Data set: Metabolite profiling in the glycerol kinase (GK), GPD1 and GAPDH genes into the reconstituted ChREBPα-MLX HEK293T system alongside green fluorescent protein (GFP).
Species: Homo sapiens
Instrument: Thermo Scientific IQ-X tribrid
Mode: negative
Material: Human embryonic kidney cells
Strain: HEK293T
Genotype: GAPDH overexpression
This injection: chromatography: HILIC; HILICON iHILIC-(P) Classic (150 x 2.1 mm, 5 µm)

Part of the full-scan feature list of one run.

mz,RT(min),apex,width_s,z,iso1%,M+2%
383.100,6.86,7.2e5,6,1,14,-
124.007,6.94,3.1e7,9,1,0,5
249.022,6.94,2.4e6,7,1,4,8
79.957,6.94,1.2e6,6,-,-,-
94.981,6.94,1.0e6,6,-,-,-
874.095,6.94,2.3e5,7,1,24,30
499.051,6.96,1.2e6,7,1,12,18
125.011,6.96,6.6e5,9,-,-,-
624.066,6.96,4.7e5,7,1,16,23
749.080,6.96,4.5e5,7,1,20,31
124.009,6.99,3.4e5,12,1,6,-
118.051,7.01,1.3e7,10,1,5,1
74.025,7.01,1.1e6,9,1,2,-
195.051,7.03,3.5e6,7,1,6,-
298.114,7.03,7.0e5,9,1,12,3
383.100,7.03,6.8e5,7,1,13,3
173.045,7.06,4.8e5,9,1,6,-
231.098,7.08,6.1e5,7,1,9,-
215.033,7.16,2.8e6,14,1,6,34
367.105,7.16,8.8e5,14,1,13,2
366.109,7.16,2.3e5,12,-,-,-
270.065,7.19,1.2e6,6,1,8,4
150.023,7.19,4.2e5,6,1,4,4
307.114,7.21,2.1e6,8,1,12,5
114.056,7.21,8.6e5,8,-,-,-
187.072,7.21,7.0e5,6,1,7,-
113.024,7.21,4.7e5,14,1,5,-
179.056,7.21,3.7e5,15,1,6,-
89.025,7.24,4.4e6,6,-,-,-
236.077,7.24,8.6e5,10,1,9,1
168.043,7.24,6.9e5,10,1,4,2
253.050,7.24,6.3e5,8,1,7,4
130.051,7.26,8.9e5,9,1,5,-
191.056,7.26,6.2e5,10,1,7,-
88.040,7.31,2.1e7,4,1,4,1
286.060,7.31,1.1e7,7,1,8,4
166.018,7.31,1.8e6,9,1,4,4
116.035,7.31,9.9e5,10,-,-,-
154.062,7.33,5.7e6,7,1,6,1
94.981,7.33,1.9e6,15,-,-,-
